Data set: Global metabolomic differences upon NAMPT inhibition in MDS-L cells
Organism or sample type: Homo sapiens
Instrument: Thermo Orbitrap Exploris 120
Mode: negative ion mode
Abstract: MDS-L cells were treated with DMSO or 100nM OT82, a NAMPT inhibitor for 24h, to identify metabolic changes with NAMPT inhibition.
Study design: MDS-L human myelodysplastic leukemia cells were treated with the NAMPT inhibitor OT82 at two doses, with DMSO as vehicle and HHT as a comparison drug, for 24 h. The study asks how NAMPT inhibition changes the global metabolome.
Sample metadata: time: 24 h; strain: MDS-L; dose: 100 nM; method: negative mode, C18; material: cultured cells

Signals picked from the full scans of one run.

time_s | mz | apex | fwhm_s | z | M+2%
147 | 199.170 | 2.2e6 | 1 | 1 | -
147 | 509.362 | 1.9e6 | 92 | - | -
147 | 529.466 | 1.1e6 | 1 | 1 | -
147 | 299.259 | 5.8e5 | 2 | 1 | -
147 | 747.518 | 5.0e5 | 17 | 1 | 15
148 | 297.244 | 4.9e5 | 2 | 1 | -
149 | 80.917 | 7.2e5 | 2 | - | -
151 | 78.919 | 6.7e5 | 9 | - | -
151 | 118.933 | 5.2e5 | 14 | - | -
152 | 213.186 | 4.8e5 | 2 | - | -
156 | 587.339 | 4.4e5 | 38 | - | -
156 | 695.312 | 2.0e6 | 2 | 1 | 10
156 | 681.296 | 5.2e5 | 2 | 1 | -
156 | 671.268 | 5.2e5 | 2 | 1 | 30
156 | 753.227 | 5.0e5 | 2 | 1 | 13
156 | 327.233 | 5.0e5 | 2 | 1 | -
158 | 83.025 | 1.9e6 | 1 | - | -
158 | 80.917 | 6.8e5 | 18 | - | -
159 | 127.001 | 5.0e5 | 14 | - | -
160 | 173.046 | 7.3e5 | 8 | - | -
160 | 510.365 | 7.0e5 | 88 | - | -
160 | 78.919 | 5.9e5 | 4 | - | -
162 | 303.233 | 5.9e5 | 1 | 1 | -
162 | 227.202 | 3.4e6 | 2 | 1 | -
162 | 557.497 | 1.0e6 | 2 | 1 | 7
163 | 78.919 | 6.6e5 | 7 | - | -
164 | 536.381 | 5.9e5 | 74 | 1 | -
165 | 253.217 | 8.8e5 | 4 | 1 | -
167 | 173.046 | 6.8e5 | 27 | - | -
168 | 112.986 | 1.9e6 | 85 | - | -
168 | 127.001 | 5.3e5 | 21 | - | -
168 | 80.917 | 6.7e5 | 7 | - | -
169 | 241.217 | 1.2e6 | 2 | 1 | -
172 | 241.217 | 1.2e6 | 2 | 1 | -
175 | 65.015 | 1.1e6 | 2 | - | -
176 | 123.902 | 4.7e5 | 10 | - | -
178 | 267.233 | 5.0e5 | 2 | 1 | -
181 | 118.933 | 5.9e5 | 27 | - | -
182 | 80.917 | 6.4e5 | 11 | - | -
184 | 65.015 | 1.3e6 | 1 | 1 | -
185 | 255.233 | 3.0e7 | 2 | 1 | 1
185 | 585.528 | 3.9e6 | 3 | 1 | 7
185 | 337.236 | 1.1e6 | 3 | 1 | -
185 | 351.221 | 8.9e5 | 3 | 1 | -
185 | 80.917 | 7.1e5 | 8 | - | -
185 | 78.919 | 6.1e5 | 6 | - | -
186 | 118.933 | 6.1e5 | 5 | - | -
187 | 281.249 | 3.4e6 | 2 | 1 | 2
187 | 611.544 | 4.4e5 | 3 | 1 | -
191 | 123.902 | 4.7e5 | 13 | - | -
194 | 173.046 | 5.6e5 | 19 | - | -
194 | 78.919 | 6.4e5 | 11 | - | -
194 | 161.914 | 7.2e5 | 24 | - | -
195 | 269.249 | 4.8e5 | 4 | 1 | -
198 | 417.322 | 4.5e5 | 3 | 1 | 6
200 | 80.917 | 6.8e5 | 26 | - | -
200 | 269.249 | 5.8e5 | 3 | 1 | -
201 | 78.919 | 6.6e5 | 8 | - | -
210 | 78.919 | 6.3e5 | 4 | - | -
210 | 161.914 | 8.2e5 | 30 | - | -
214 | 78.919 | 6.6e5 | 3 | - | -
218 | 135.895 | 5.4e5 | 9 | - | -
219 | 80.917 | 6.5e5 | 2 | - | -
219 | 283.264 | 1.4e7 | 3 | 1 | 2
219 | 613.560 | 1.1e6 | 3 | 1 | 6
219 | 379.252 | 5.7e5 | 3 | 1 | -
220 | 158.939 | 1.3e7 | 24 | - | -
220 | 134.895 | 5.2e6 | 12 | - | -
220 | 159.939 | 1.7e6 | 19 | - | -
220 | 136.892 | 1.7e6 | 11 | - | -
220 | 216.854 | 5.1e6 | 13 | - | -
220 | 99.926 | 6.8e5 | 10 | - | -
220 | 156.945 | 5.9e5 | 18 | - | -
220 | 135.895 | 5.4e5 | 5 | - | -
221 | 214.859 | 5.8e5 | 12 | - | -
222 | 217.854 | 1.3e6 | 11 | - | -
223 | 341.174 | 6.8e5 | 22 | 1 | -
223 | 80.917 | 6.4e5 | 5 | - | -
224 | 114.934 | 7.8e6 | 13 | - | -
224 | 116.928 | 1.5e8 | 15 | - | -
224 | 117.929 | 1.7e7 | 12 | 1 | 1
224 | 118.927 | 4.2e6 | 18 | 1 | -
224 | 156.945 | 6.6e5 | 4 | - | -
224 | 87.009 | 6.3e5 | 5 | - | -
224 | 123.902 | 5.8e5 | 32 | - | -
224 | 88.004 | 4.9e5 | 1 | - | -
225 | 256.846 | 1.0e6 | 13 | - | -
225 | 365.218 | 7.5e5 | 5 | 1 | 12
225 | 112.986 | 1.2e6 | 10 | - | -
225 | 101.024 | 8.0e5 | 2 | - | -
225 | 305.197 | 7.3e5 | 3 | 1 | 9
225 | 99.926 | 7.0e5 | 3 | - | -
225 | 173.046 | 6.2e5 | 15 | - | -
225 | 329.288 | 5.8e5 | 2 | 1 | -
225 | 100.934 | 5.7e5 | 4 | - | -
225 | 351.203 | 4.7e5 | 3 | - | -
225 | 375.294 | 5.4e6 | 3 | 1 | 2
225 | 88.004 | 1.4e6 | 1 | - | -
225 | 239.078 | 1.0e6 | 16 | 1 | 8
225 | 231.087 | 7.0e5 | 2 | 1 | -
